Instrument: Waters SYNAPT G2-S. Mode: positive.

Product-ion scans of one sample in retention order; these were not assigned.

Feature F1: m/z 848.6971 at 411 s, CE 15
ion 829.6773: 100; ion 762.7971: 89; ion 777.6029: 85; ion 739.8004: 83
ion 814.2561: 79; ion 760.1309: 71; ion 806.4083: 70; ion 835.8076: 67
ion 815.9123: 64; ion 338.2140: 55; ion 803.3726: 54; ion 838.8232: 49
ion 320.1556: 49; ion 551.2150: 49; ion 129.1030: 48; ion 630.3262: 45
ion 84.0446: 43; ion 743.6741: 43

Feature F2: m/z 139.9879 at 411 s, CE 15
ion 98.9865: 100; ion 98.9616: 96

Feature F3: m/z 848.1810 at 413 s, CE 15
ion 114.9434: 100; ion 74.0953: 75; ion 813.1036: 70; ion 845.5563: 58
ion 134.8543: 53; ion 64.9019: 50; ion 833.7973: 48; ion 94.1271: 47
ion 66.0796: 46; ion 840.2462: 46; ion 829.5009: 44; ion 187.9641: 44
ion 122.1349: 43; ion 136.0764: 42; ion 710.3497: 40; ion 74.0270: 37
ion 79.0727: 37; ion 827.5496: 36

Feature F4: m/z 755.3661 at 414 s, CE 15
ion 568.5673: 100; ion 687.3299: 92; ion 693.3021: 78; ion 746.6046: 72
ion 221.0771: 63; ion 732.5281: 56; ion 568.6616: 55; ion 272.0636: 53
ion 253.8641: 53; ion 550.8262: 52; ion 581.9448: 52; ion 682.3371: 50
ion 246.1789: 50; ion 86.0972: 48; ion 453.2380: 48; ion 748.3649: 47
ion 138.0930: 44; ion 533.2810: 44

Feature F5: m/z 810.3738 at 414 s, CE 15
ion 742.0077: 100; ion 799.8524: 95; ion 257.2664: 91; ion 739.5291: 87
ion 782.6390: 70; ion 758.6805: 64; ion 789.3853: 47; ion 426.4009: 38
ion 431.0912: 38; ion 583.3105: 36; ion 703.5845: 36; ion 768.9789: 36
ion 627.4244: 34; ion 643.3195: 34; ion 785.7179: 34; ion 227.1529: 32
ion 684.7346: 31; ion 642.8153: 31

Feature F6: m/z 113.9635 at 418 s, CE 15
ion 96.0941: 100; ion 57.9795: 59; ion 58.0089: 51; ion 73.8858: 51
ion 55.9276: 35; ion 71.0101: 34; ion 58.9588: 33; ion 86.0497: 32
ion 69.0305: 32; ion 74.9700: 30; ion 72.9241: 29; ion 106.1007: 28
ion 74.0386: 27; ion 72.0385: 26; ion 73.9631: 25; ion 64.9786: 25
ion 104.1312: 24; ion 55.0633: 23

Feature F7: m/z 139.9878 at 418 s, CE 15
ion 104.0568: 100; ion 98.9650: 92; ion 98.9589: 81; ion 127.8859: 79
ion 91.0468: 67; ion 121.9524: 33

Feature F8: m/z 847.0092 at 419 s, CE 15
ion 821.9719: 100; ion 716.1271: 86; ion 136.0739: 79; ion 818.0815: 79
ion 816.8462: 78; ion 790.8428: 63; ion 129.1041: 62; ion 759.0964: 62
ion 86.0957: 53; ion 673.1196: 51; ion 784.9177: 51; ion 780.8730: 49
ion 810.7246: 41; ion 769.5183: 40; ion 828.7343: 39; ion 837.1913: 39
ion 790.7568: 36; ion 791.6535: 35

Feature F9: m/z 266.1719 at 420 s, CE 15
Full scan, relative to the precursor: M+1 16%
ion 156.8914: 100; ion 137.0541: 82; ion 248.8367: 63; ion 135.0932: 59
ion 96.0508: 52; ion 235.8212: 46; ion 167.0788: 43; ion 195.8904: 40
ion 152.9040: 39; ion 141.0731: 39; ion 156.8867: 37; ion 192.1156: 37
ion 174.9008: 36; ion 171.1497: 33; ion 191.0691: 31; ion 170.1784: 29
ion 252.0673: 29; ion 140.8915: 28

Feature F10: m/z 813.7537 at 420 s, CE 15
ion 686.6486: 100; ion 768.2457: 75; ion 683.3423: 57; ion 120.0804: 56
ion 381.3646: 51; ion 806.0865: 51; ion 765.9032: 50; ion 136.0777: 48
ion 599.8302: 48; ion 651.8266: 48; ion 195.0746: 44; ion 360.1631: 44
ion 426.1682: 44; ion 745.3515: 44; ion 762.3608: 44; ion 237.1192: 44
ion 654.7143: 43; ion 699.6581: 43

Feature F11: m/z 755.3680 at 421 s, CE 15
ion 136.9350: 100; ion 358.9298: 51; ion 73.9641: 45; ion 61.9384: 45
ion 293.9917: 45; ion 135.1333: 44; ion 84.0164: 43; ion 127.9831: 41
ion 80.9679: 40; ion 73.8992: 39; ion 199.0074: 36; ion 244.9801: 36
ion 352.3618: 36; ion 123.0991: 35; ion 109.0199: 35; ion 229.7954: 34
ion 70.9555: 34; ion 188.9116: 34

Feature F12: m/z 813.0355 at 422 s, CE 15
ion 774.4362: 100; ion 777.3892: 100; ion 655.3544: 97; ion 674.0103: 79
ion 792.2576: 75; ion 240.1327: 68; ion 393.2494: 68; ion 673.9161: 64
ion 796.7355: 62; ion 617.2855: 62; ion 550.2365: 61; ion 582.2683: 61
ion 309.1283: 57; ion 486.7740: 57; ion 173.1258: 50; ion 631.9695: 50
ion 583.7795: 48; ion 375.3434: 47

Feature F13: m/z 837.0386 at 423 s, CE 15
ion 833.2632: 100; ion 795.6404: 89; ion 835.2914: 67; ion 586.9500: 65
ion 833.2918: 57; ion 821.6789: 45; ion 87.1012: 41; ion 784.3458: 40
ion 809.2217: 40; ion 802.3020: 39; ion 823.1497: 38; ion 808.0944: 36
ion 588.1938: 35; ion 772.7532: 35; ion 355.1367: 33; ion 668.4567: 33
ion 583.8092: 30; ion 671.1982: 30

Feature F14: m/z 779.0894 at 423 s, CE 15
ion 763.4503: 100; ion 281.2771: 94; ion 396.0676: 88; ion 777.0116: 69
ion 756.6742: 67; ion 231.0998: 66; ion 643.3189: 61; ion 689.6576: 60
ion 136.0714: 59; ion 777.5866: 55; ion 153.1018: 52; ion 775.5959: 52
ion 704.3372: 49; ion 777.3751: 49; ion 403.8384: 48; ion 454.7142: 48
ion 774.6041: 48; ion 350.1656: 47

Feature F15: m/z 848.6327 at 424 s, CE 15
ion 754.1469: 100; ion 791.3947: 100; ion 715.2173: 91; ion 840.3275: 67
ion 797.7833: 60; ion 846.9750: 58; ion 842.6448: 57; ion 809.4307: 51
ion 514.7703: 50; ion 588.2586: 50; ion 623.9661: 46; ion 816.5527: 44
ion 172.1106: 43; ion 834.7445: 42; ion 475.2342: 40; ion 698.3425: 36
ion 643.3204: 36; ion 831.7098: 34

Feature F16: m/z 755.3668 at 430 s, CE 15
ion 250.2727: 100; ion 109.0638: 78; ion 118.1538: 48; ion 55.9671: 40
ion 70.0363: 38; ion 73.0063: 36; ion 118.0770: 36; ion 376.3341: 36
ion 302.3023: 33; ion 51.9699: 32; ion 231.1752: 31; ion 396.8916: 30
ion 52.0764: 30; ion 70.0225: 30; ion 58.9836: 29; ion 418.0607: 29
ion 115.9398: 26; ion 113.8844: 25

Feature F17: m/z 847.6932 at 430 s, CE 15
ion 168.0589: 100; ion 827.6576: 100; ion 816.4353: 99; ion 820.8980: 99
ion 840.5815: 79; ion 784.3890: 69; ion 743.7231: 67; ion 834.5752: 65
ion 837.5848: 63; ion 834.7413: 58; ion 685.3951: 56; ion 786.1346: 56
ion 651.3116: 55; ion 745.7643: 53; ion 705.3365: 50; ion 671.7280: 50
ion 485.5105: 49; ion 807.8899: 49

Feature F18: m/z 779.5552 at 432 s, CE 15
ion 614.6334: 100; ion 776.9879: 77; ion 764.6383: 72; ion 501.3841: 66
ion 777.5861: 60; ion 208.1131: 58; ion 109.1002: 57; ion 110.0717: 56
ion 580.2883: 55; ion 710.4070: 53; ion 719.0312: 49; ion 399.2260: 48
ion 524.2405: 47; ion 147.0454: 45; ion 733.4835: 43; ion 453.2648: 42
ion 573.3018: 42; ion 577.7900: 42

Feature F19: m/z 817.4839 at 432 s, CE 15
ion 449.1752: 100; ion 809.2136: 23; ion 808.0692: 20; ion 814.2136: 19
ion 722.1846: 18; ion 775.4169: 18; ion 815.5928: 17; ion 123.1155: 17
ion 784.6774: 17; ion 617.3679: 16; ion 354.1434: 15; ion 367.2046: 15
ion 667.1627: 14; ion 659.5131: 13; ion 587.2784: 12; ion 791.7420: 12
ion 810.3201: 12; ion 474.4703: 11

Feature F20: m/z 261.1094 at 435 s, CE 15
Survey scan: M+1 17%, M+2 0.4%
ion 91.0542: 100; ion 189.0170: 96; ion 83.0497: 87; ion 207.0342: 85
ion 261.1080: 83; ion 202.9112: 76; ion 168.9269: 67; ion 153.1387: 65
ion 220.9180: 61; ion 95.0373: 59; ion 181.0566: 59; ion 93.0693: 57
ion 136.9300: 56; ion 118.0270: 52; ion 145.0308: 52; ion 94.9297: 50
ion 134.0837: 50; ion 168.0142: 48

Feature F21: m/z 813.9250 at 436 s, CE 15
ion 576.2806: 100; ion 666.6490: 84; ion 672.3438: 83; ion 222.1223: 77
ion 733.6699: 73; ion 750.9782: 67; ion 527.5406: 64; ion 279.1421: 57
ion 311.2692: 57; ion 104.0547: 55; ion 746.8857: 54; ion 519.1387: 53
ion 806.4620: 53; ion 460.7341: 49; ion 639.2883: 49; ion 684.8088: 49
ion 388.3412: 46; ion 203.0141: 45

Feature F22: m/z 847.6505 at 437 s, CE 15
ion 680.2066: 100; ion 754.8448: 61; ion 814.3946: 61; ion 145.1283: 60
ion 582.0681: 59; ion 695.3354: 56; ion 514.7152: 49; ion 700.3554: 48
ion 780.7574: 47; ion 84.0825: 44; ion 765.7114: 42; ion 136.0748: 41
ion 614.2622: 39; ion 539.2536: 39; ion 246.1550: 38; ion 817.4042: 36
ion 185.0897: 34; ion 510.7352: 34

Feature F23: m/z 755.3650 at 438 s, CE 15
ion 170.8987: 100; ion 52.0530: 97; ion 52.9275: 91; ion 83.9360: 88
ion 70.9960: 84; ion 398.4473: 78; ion 120.8376: 76; ion 53.9500: 70
ion 72.0342: 69; ion 686.0991: 68; ion 144.8119: 67; ion 352.0396: 67
ion 70.0978: 67; ion 107.1456: 67; ion 73.9879: 65; ion 632.3143: 65
ion 82.0977: 63; ion 76.8770: 62

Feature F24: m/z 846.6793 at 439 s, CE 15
ion 814.0035: 100; ion 808.4081: 66; ion 814.7521: 61; ion 775.0513: 56
ion 815.8859: 55; ion 113.0708: 54; ion 691.3546: 54; ion 820.4220: 54
ion 680.0045: 52; ion 830.6283: 52; ion 781.0139: 52; ion 835.9096: 50
ion 136.0746: 48; ion 599.7991: 47; ion 710.7289: 47; ion 734.6296: 44
ion 594.3016: 43; ion 837.0556: 42

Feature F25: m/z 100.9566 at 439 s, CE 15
ion 83.1374: 100; ion 60.7392: 13

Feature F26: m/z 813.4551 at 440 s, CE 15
ion 758.3796: 100; ion 347.1905: 80; ion 811.5904: 73; ion 745.0591: 72
ion 784.7394: 61; ion 794.7523: 48; ion 756.7315: 47; ion 302.1457: 45
ion 806.0466: 42; ion 782.2070: 41; ion 789.8709: 41; ion 465.2255: 37
ion 758.4202: 35; ion 712.3647: 35; ion 452.7177: 33; ion 787.0881: 33
ion 415.1223: 32; ion 503.2586: 31

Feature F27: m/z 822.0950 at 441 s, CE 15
ion 288.9217: 100; ion 687.8514: 84; ion 368.8562: 72; ion 695.8541: 65
ion 812.7642: 65; ion 469.9298: 62; ion 190.0687: 57; ion 430.1366: 57
ion 448.7433: 57; ion 137.0708: 56; ion 205.1035: 48; ion 711.0236: 43
ion 586.8022: 42; ion 679.8391: 41; ion 439.7171: 40; ion 795.4278: 40
ion 84.0826: 39; ion 138.0673: 39

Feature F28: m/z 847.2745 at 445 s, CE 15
ion 811.9202: 100; ion 560.2933: 66; ion 345.1782: 63; ion 781.4982: 62
ion 136.0771: 54; ion 464.2333: 54; ion 673.7753: 49; ion 728.5023: 48
ion 719.3060: 47; ion 129.1014: 42; ion 587.7980: 42; ion 175.0776: 41
ion 237.0428: 40; ion 474.2227: 39; ion 799.8590: 39; ion 661.3834: 38
ion 246.1207: 37; ion 340.3772: 37

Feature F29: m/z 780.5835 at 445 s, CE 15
ion 761.2480: 100; ion 129.0670: 65; ion 608.0668: 60; ion 681.5726: 56
ion 316.1698: 50; ion 745.4013: 48; ion 403.1619: 45; ion 441.1843: 44
ion 767.0772: 44; ion 243.1329: 40; ion 90.9765: 39; ion 777.8897: 38
ion 125.0942: 35; ion 228.1487: 35; ion 294.0615: 34; ion 325.1376: 34
ion 583.2617: 33; ion 64.9775: 31

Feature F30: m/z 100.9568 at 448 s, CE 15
ion 66.1323: 100

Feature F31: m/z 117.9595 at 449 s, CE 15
ion 106.2505: 100; ion 52.6367: 8

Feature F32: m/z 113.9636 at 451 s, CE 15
ion 94.4267: 100; ion 67.1505: 51; ion 93.0186: 46; ion 62.7181: 34

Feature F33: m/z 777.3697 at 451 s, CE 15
ion 767.5873: 100; ion 773.5784: 82; ion 617.1663: 69; ion 652.6385: 68
ion 775.2657: 64; ion 351.1665: 61; ion 120.0808: 56; ion 773.2090: 54
ion 331.0747: 49; ion 97.0776: 46; ion 325.7203: 46; ion 691.8311: 46
ion 630.5873: 43; ion 701.1102: 43; ion 707.2811: 42; ion 638.2467: 40
ion 669.9610: 40; ion 558.1268: 39

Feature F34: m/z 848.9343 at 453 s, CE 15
ion 144.0560: 100; ion 827.8654: 32; ion 771.4843: 25; ion 758.8021: 20
ion 737.6238: 18; ion 443.1954: 18; ion 718.4669: 18; ion 692.8045: 15
ion 846.6821: 15; ion 568.9714: 13; ion 820.5245: 13; ion 790.7428: 12
ion 832.2953: 12; ion 713.0248: 12; ion 201.1257: 12; ion 628.3507: 12
ion 701.0002: 12; ion 608.7105: 11

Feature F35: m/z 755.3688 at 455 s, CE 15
ion 677.2818: 100; ion 70.0172: 55; ion 51.8934: 35; ion 751.8533: 27
ion 753.2756: 26; ion 739.5737: 26; ion 51.0775: 23; ion 696.1022: 21
ion 127.8288: 21; ion 73.9955: 20; ion 50.0423: 19; ion 445.5212: 19
ion 57.9312: 18; ion 711.5217: 18; ion 75.9885: 17; ion 54.0093: 17
ion 69.0946: 17; ion 114.8894: 17

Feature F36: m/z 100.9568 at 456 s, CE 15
ion 79.6474: 100; ion 57.3869: 49; ion 73.8799: 30; ion 79.5928: 30

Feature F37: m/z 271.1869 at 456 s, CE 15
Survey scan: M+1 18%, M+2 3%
ion 271.1868: 100; ion 66.9277: 61; ion 173.9079: 56; ion 140.8709: 54
ion 245.1904: 53; ion 131.0408: 47; ion 177.1286: 46; ion 255.0505: 40
ion 132.9037: 36; ion 181.0795: 36; ion 175.0688: 32; ion 126.8687: 29
ion 225.1274: 29; ion 114.9175: 23; ion 210.8964: 23; ion 139.8552: 22
ion 194.0224: 22; ion 160.8836: 21

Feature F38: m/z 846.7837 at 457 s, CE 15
ion 842.4036: 100; ion 234.1057: 64; ion 756.6066: 53; ion 757.5198: 48
ion 84.0463: 39; ion 357.2382: 37; ion 834.0150: 36; ion 721.3154: 35
ion 786.4162: 35; ion 694.8041: 33; ion 821.4312: 29; ion 356.6824: 27
ion 662.2911: 27; ion 677.6557: 26; ion 469.7871: 25; ion 769.3466: 24
ion 361.1828: 22; ion 126.0539: 22

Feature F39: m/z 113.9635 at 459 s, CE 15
ion 96.5377: 100; ion 64.5538: 69; ion 75.4616: 63; ion 75.7554: 58
ion 96.9346: 58

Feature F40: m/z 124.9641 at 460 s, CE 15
ion 116.1662: 100; ion 67.3219: 10

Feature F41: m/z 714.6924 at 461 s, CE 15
ion 271.1545: 100; ion 581.3104: 90; ion 386.1492: 87; ion 706.8675: 87
ion 634.8969: 84; ion 529.7949: 78; ion 635.9484: 68; ion 656.8823: 67
ion 175.1227: 61; ion 451.3589: 61; ion 663.8226: 61; ion 549.8093: 59
ion 487.6593: 57; ion 623.9891: 57; ion 273.8281: 55; ion 346.7858: 54
ion 527.0505: 51; ion 259.1078: 49

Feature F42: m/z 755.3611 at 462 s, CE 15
ion 752.5516: 100; ion 117.0888: 88; ion 149.9967: 76; ion 153.1626: 76
ion 91.0407: 60; ion 290.0408: 56; ion 102.9208: 54; ion 168.1434: 52
ion 243.1624: 52; ion 66.0299: 51; ion 180.1532: 48; ion 724.5853: 44
ion 65.9076: 43; ion 187.9564: 41; ion 615.6027: 41; ion 700.3455: 41
ion 241.0511: 40; ion 306.1717: 40

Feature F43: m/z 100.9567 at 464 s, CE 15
ion 94.9755: 100; ion 74.9141: 91; ion 76.9843: 72

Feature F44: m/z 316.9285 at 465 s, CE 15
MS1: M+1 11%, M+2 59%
ion 122.0392: 100; ion 211.0625: 66; ion 181.0767: 63; ion 133.0779: 62
ion 136.0745: 55; ion 145.0267: 55; ion 257.1176: 54; ion 97.9902: 52
ion 190.8739: 48; ion 172.0860: 45; ion 259.0916: 44; ion 130.0774: 39
ion 81.0686: 37; ion 131.8904: 28; ion 150.9702: 28; ion 153.0666: 28
ion 160.9243: 27; ion 171.0816: 27

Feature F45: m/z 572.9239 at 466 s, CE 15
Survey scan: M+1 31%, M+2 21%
ion 419.0009: 100; ion 457.1175: 65; ion 447.0731: 61; ion 119.0827: 59
ion 80.9498: 59; ion 487.9621: 57; ion 487.2319: 55; ion 499.2299: 53
ion 215.0451: 51; ion 347.1031: 51; ion 351.7106: 49; ion 404.7143: 49
ion 455.1041: 47; ion 560.7058: 47; ion 243.9827: 45; ion 483.7027: 45
ion 346.9526: 41; ion 119.0873: 41

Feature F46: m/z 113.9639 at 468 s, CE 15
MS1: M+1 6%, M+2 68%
ion 100.4743: 100; ion 76.2889: 19; ion 108.1849: 12; ion 102.9554: 12
ion 93.4165: 7

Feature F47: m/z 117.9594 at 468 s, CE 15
ion 71.2682: 100; ion 112.4127: 100

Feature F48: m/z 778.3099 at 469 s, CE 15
ion 572.1058: 100; ion 213.0929: 57; ion 611.7104: 42; ion 770.3854: 36
ion 774.3212: 35; ion 773.5919: 32; ion 734.7619: 29; ion 461.5404: 29
ion 532.2368: 24; ion 757.9181: 22; ion 751.6725: 21; ion 559.3722: 20
ion 344.7730: 18; ion 504.2555: 18; ion 688.3276: 18; ion 697.6036: 18
ion 761.3519: 18; ion 772.9384: 18

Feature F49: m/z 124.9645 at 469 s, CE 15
ion 77.0406: 100

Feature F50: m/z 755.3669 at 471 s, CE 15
ion 122.9422: 100; ion 216.7705: 83; ion 129.1002: 71; ion 94.0428: 66
ion 168.2191: 65; ion 543.0332: 58; ion 675.9919: 58; ion 504.2044: 57
ion 99.9259: 55; ion 354.7585: 53; ion 367.1112: 50; ion 72.1070: 49
ion 84.0437: 49; ion 82.9361: 48; ion 751.1135: 48; ion 618.3839: 47
ion 82.0211: 45; ion 60.9729: 43

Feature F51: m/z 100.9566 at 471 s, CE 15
ion 66.4529: 100; ion 69.5787: 23; ion 74.2176: 16; ion 92.7249: 6

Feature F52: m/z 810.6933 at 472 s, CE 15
ion 415.6738: 100; ion 802.5676: 84; ion 230.1993: 71; ion 777.4963: 66
ion 638.5344: 58; ion 691.9996: 58; ion 714.9529: 52; ion 756.4362: 50
ion 230.0738: 49; ion 459.7610: 48; ion 114.0511: 47; ion 775.6873: 43
ion 589.5169: 41; ion 626.4918: 41; ion 145.9776: 40; ion 550.1891: 40
ion 308.1702: 38; ion 420.3252: 37

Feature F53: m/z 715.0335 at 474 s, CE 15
ion 509.2884: 100; ion 679.2635: 76; ion 614.8101: 68; ion 711.3901: 62
ion 445.2578: 61; ion 381.2593: 57; ion 90.9759: 54; ion 259.1196: 48
ion 539.2092: 48; ion 553.5726: 48; ion 578.6124: 48; ion 453.1775: 44
ion 632.8084: 41; ion 438.2195: 40; ion 278.0555: 39; ion 447.2458: 38
ion 584.1524: 38; ion 643.6447: 33

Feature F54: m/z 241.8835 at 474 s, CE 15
ion 103.0279: 100; ion 158.0934: 85; ion 193.0171: 83; ion 227.1296: 80
ion 132.0686: 78; ion 178.0767: 70; ion 185.1164: 70; ion 160.1196: 61
ion 169.0740: 54; ion 141.0679: 52; ion 143.0591: 50; ion 159.9701: 41
ion 142.8831: 41; ion 168.8369: 39; ion 116.9579: 36; ion 226.0776: 35
ion 167.0887: 33; ion 198.1066: 30

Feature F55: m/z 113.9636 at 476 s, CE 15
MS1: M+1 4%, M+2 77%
ion 79.5159: 100; ion 111.0167: 86

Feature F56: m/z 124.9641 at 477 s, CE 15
ion 83.7073: 100; ion 79.8387: 17; ion 89.4295: 16; ion 73.2113: 13
ion 79.3172: 11

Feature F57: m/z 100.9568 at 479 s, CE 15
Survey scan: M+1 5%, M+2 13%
ion 52.0453: 100; ion 59.0797: 95; ion 98.0760: 82; ion 62.0191: 71
ion 74.9654: 57; ion 73.9423: 55; ion 73.9813: 44; ion 58.9381: 41
ion 86.8801: 37; ion 70.0510: 37; ion 52.9336: 35; ion 95.8880: 35
ion 50.0259: 33; ion 77.9144: 22; ion 79.9393: 18; ion 73.9744: 18
ion 88.1194: 17; ion 56.8990: 16

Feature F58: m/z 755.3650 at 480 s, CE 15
ion 435.1641: 100; ion 610.3054: 60; ion 711.6060: 51; ion 495.8719: 43
ion 751.3658: 38; ion 724.6547: 36; ion 430.3315: 35; ion 448.3702: 34
ion 717.6001: 32; ion 548.2684: 31; ion 643.6467: 30; ion 615.3206: 29
ion 199.1215: 27; ion 231.0964: 27; ion 711.3473: 26; ion 277.2288: 26
ion 667.2570: 25; ion 423.7633: 24

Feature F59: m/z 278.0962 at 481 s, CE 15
ion 201.0474: 100; ion 56.9656: 22; ion 173.0493: 19; ion 156.8869: 19
ion 201.0320: 15; ion 153.0683: 13; ion 102.0348: 13; ion 133.0402: 11
ion 153.8640: 10; ion 278.0932: 10; ion 81.1033: 9; ion 98.0592: 9
ion 115.0349: 9; ion 121.1036: 9; ion 159.0942: 9; ion 171.8690: 8
ion 168.8671: 8; ion 177.0063: 8

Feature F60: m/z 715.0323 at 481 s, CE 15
ion 715.0379: 100; ion 634.5746: 50; ion 226.9499: 44; ion 191.1783: 37
ion 624.3171: 34; ion 688.3328: 32; ion 120.0804: 32; ion 317.2758: 30
ion 186.0925: 30; ion 153.8301: 28; ion 134.8466: 28; ion 667.5914: 28
ion 368.8404: 26; ion 703.0788: 24; ion 355.2286: 23; ion 596.6589: 23
ion 628.8125: 23; ion 296.1055: 22

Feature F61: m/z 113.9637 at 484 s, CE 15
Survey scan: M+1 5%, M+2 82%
ion 53.9788: 100; ion 69.5556: 43; ion 101.9810: 37; ion 56.4373: 36

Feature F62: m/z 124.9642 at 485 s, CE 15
ion 86.5231: 100

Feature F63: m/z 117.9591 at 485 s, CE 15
ion 118.0642: 100

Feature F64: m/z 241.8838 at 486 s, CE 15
ion 180.9560: 100; ion 133.1003: 6; ion 198.1132: 5; ion 226.0769: 5
ion 143.0800: 5; ion 128.9047: 4; ion 108.0696: 4; ion 181.0114: 3
ion 131.9506: 3; ion 188.1167: 3; ion 194.1568: 3; ion 162.9077: 3
ion 171.1039: 2; ion 172.9945: 2

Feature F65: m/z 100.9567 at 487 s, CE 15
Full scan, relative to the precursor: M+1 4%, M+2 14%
ion 79.8915: 100; ion 68.9212: 89; ion 83.0217: 84; ion 51.9559: 72
ion 63.9282: 63; ion 86.0713: 58; ion 90.9092: 50; ion 78.9550: 39
ion 53.9261: 32; ion 88.0692: 30; ion 50.0469: 25; ion 53.9985: 25
ion 78.9582: 23; ion 75.0614: 20; ion 90.9240: 20; ion 90.0278: 19
ion 58.9601: 16; ion 82.0353: 16

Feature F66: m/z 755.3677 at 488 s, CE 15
ion 722.3558: 100; ion 741.6898: 64; ion 751.6220: 61; ion 153.0735: 58
ion 481.7404: 57; ion 149.0616: 46; ion 748.0229: 42; ion 341.9597: 40
ion 86.0954: 38; ion 558.4804: 37; ion 508.0965: 37; ion 521.7422: 35
ion 712.6363: 34; ion 738.6855: 34; ion 738.3561: 32; ion 195.8967: 32
ion 249.0946: 32; ion 645.3611: 32

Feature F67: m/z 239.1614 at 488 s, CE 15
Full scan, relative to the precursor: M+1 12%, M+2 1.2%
ion 172.8620: 100; ion 156.8883: 93; ion 138.8897: 61; ion 123.0292: 57
ion 141.0705: 52; ion 142.0618: 52; ion 213.8837: 50; ion 192.1938: 46
ion 212.8234: 44; ion 118.8730: 42; ion 72.9384: 39; ion 130.9034: 39
ion 207.1143: 35; ion 83.9672: 33; ion 182.0942: 33; ion 128.8947: 31
ion 124.9434: 28; ion 157.8780: 28

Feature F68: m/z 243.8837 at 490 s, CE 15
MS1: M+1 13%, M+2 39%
ion 233.0124: 100; ion 201.1620: 23; ion 209.0904: 19; ion 102.9997: 16
ion 185.0961: 14; ion 147.0494: 13; ion 122.0663: 11; ion 224.1781: 11
ion 122.0714: 10; ion 177.0879: 9; ion 177.8648: 9; ion 201.1057: 9
ion 145.9111: 8; ion 79.0537: 8; ion 133.0361: 8; ion 165.1376: 8
ion 115.9009: 7; ion 162.9071: 7

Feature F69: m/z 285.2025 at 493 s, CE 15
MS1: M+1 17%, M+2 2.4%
ion 174.8612: 100; ion 179.1618: 69; ion 115.9645: 61; ion 204.8551: 59
ion 176.8564: 48; ion 217.8877: 34; ion 215.8923: 28; ion 74.9367: 25
ion 98.9608: 21; ion 193.2047: 21; ion 178.8573: 20; ion 226.2115: 20
ion 175.8582: 19; ion 185.9488: 18; ion 229.0467: 18; ion 285.1987: 18
ion 130.0316: 17; ion 171.8566: 17

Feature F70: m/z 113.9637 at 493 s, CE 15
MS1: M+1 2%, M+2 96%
ion 67.7243: 100

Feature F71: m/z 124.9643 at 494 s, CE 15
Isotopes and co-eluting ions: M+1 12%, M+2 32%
ion 93.0570: 100

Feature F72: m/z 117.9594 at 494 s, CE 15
ion 75.9605: 100

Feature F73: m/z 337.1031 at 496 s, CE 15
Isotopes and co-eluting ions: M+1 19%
ion 337.1024: 100; ion 130.9183: 13; ion 210.9078: 12; ion 86.0434: 10
ion 291.9084: 10; ion 75.9408: 9; ion 55.9131: 8; ion 124.9886: 8
ion 332.6680: 8; ion 96.0888: 7; ion 233.1939: 7; ion 131.0326: 7
ion 177.1660: 7; ion 313.8833: 7; ion 108.0051: 6; ion 194.8261: 6
ion 207.1101: 6; ion 141.8556: 6

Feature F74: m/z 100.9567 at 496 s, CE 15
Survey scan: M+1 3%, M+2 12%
ion 58.7843: 100; ion 82.4479: 81; ion 53.7674: 58
